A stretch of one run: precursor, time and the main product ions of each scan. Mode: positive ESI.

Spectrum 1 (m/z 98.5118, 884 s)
77.9951	4
86.0066	10
87.0039	100
88.0041	4
90.9271	3
90.9488	4
96.0090	87
97.0090	22

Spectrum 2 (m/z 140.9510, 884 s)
85.9466	3
90.9468	7
97.9697	2
97.9921	7
98.8967	3
98.9734	9
99.9469	3
102.9452	3
113.9654	11
115.9594	3
116.9896	11
117.0093	4
117.9306	2
118.9652	3
128.9489	5
128.9620	3
129.9555	3
129.9821	2
134.9918	4
135.9584	3
136.9938	3
140.9489	100

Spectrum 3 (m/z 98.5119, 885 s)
78.0002	13
86.0055	8
87.0041	100
88.0046	9
90.9467	10
95.0111	4
96.0088	98
97.0091	17

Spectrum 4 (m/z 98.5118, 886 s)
77.9989	8
86.0059	4
87.0036	100
88.0037	3
88.0244	5
90.9516	4
96.0088	99
97.0081	13

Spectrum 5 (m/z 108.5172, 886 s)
77.9983	20
86.0062	10
87.0036	100
89.9581	3
90.9480	3
95.0110	8
96.0095	65
98.0137	7
104.0154	3
106.0338	6

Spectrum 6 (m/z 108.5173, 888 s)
77.9999	12
85.0083	3
86.0071	11
87.0036	100
95.0110	5
96.0086	53
97.0283	10
98.0126	17
99.9510	7
104.0177	3
105.0155	6
106.0330	24
107.0118	3

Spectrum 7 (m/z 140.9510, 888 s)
84.9354	3
98.9666	4
98.9852	5
99.9355	5
113.9650	7
115.9980	4
116.9472	5
116.9774	3
117.9594	5
118.0314	6
119.9472	5
125.9642	6
126.9816	3
128.9494	6
131.9741	13
134.0153	5
134.9978	13
136.9488	5
140.9507	100

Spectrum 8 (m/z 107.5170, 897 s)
77.9996	17
82.9971	12
86.0077	13
86.9775	4
87.0033	100
90.9449	5
96.0093	47
96.1300	4
98.0172	4
99.0149	4
99.9472	9
105.0116	5

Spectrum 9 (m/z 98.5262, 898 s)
75.9268	4
78.0005	11
86.0059	10
87.0034	100
88.0026	6
90.9485	27
96.0085	44
97.0097	12

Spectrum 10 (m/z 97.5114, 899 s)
77.9995	9
87.0046	100
90.9480	7
96.0091	48

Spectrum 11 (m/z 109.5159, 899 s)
77.9983	8
86.0055	13
87.0047	100
88.0039	7
90.9472	10
93.0004	3
95.0117	4
96.0091	36
97.0096	6
99.0111	6
99.9483	31

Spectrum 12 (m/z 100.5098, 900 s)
77.9981	6
78.0441	6
84.9906	8
87.0030	100
87.9724	6
88.0015	18
90.9484	31
96.0119	5
97.0092	12
98.0025	8

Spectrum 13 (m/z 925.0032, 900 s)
247.9333	5
321.9309	6
453.9539	4
545.9547	4
565.9608	8
677.9767	15
789.9929	14
922.0100	100
923.0106	20

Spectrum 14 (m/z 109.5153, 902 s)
78.0010	12
86.0062	8
87.0041	100
88.0049	9
89.0143	3
90.9471	7
96.0089	36
97.0090	9
98.0059	6
99.9467	20
102.9556	3
105.0128	6
107.0114	6

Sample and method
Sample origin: Citrus medica
MS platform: maXis 4G
Study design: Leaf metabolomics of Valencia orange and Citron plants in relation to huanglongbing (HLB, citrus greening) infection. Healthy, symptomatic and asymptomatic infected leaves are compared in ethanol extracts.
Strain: Citron
Extract: ethanol
Material: leaf
Dataset: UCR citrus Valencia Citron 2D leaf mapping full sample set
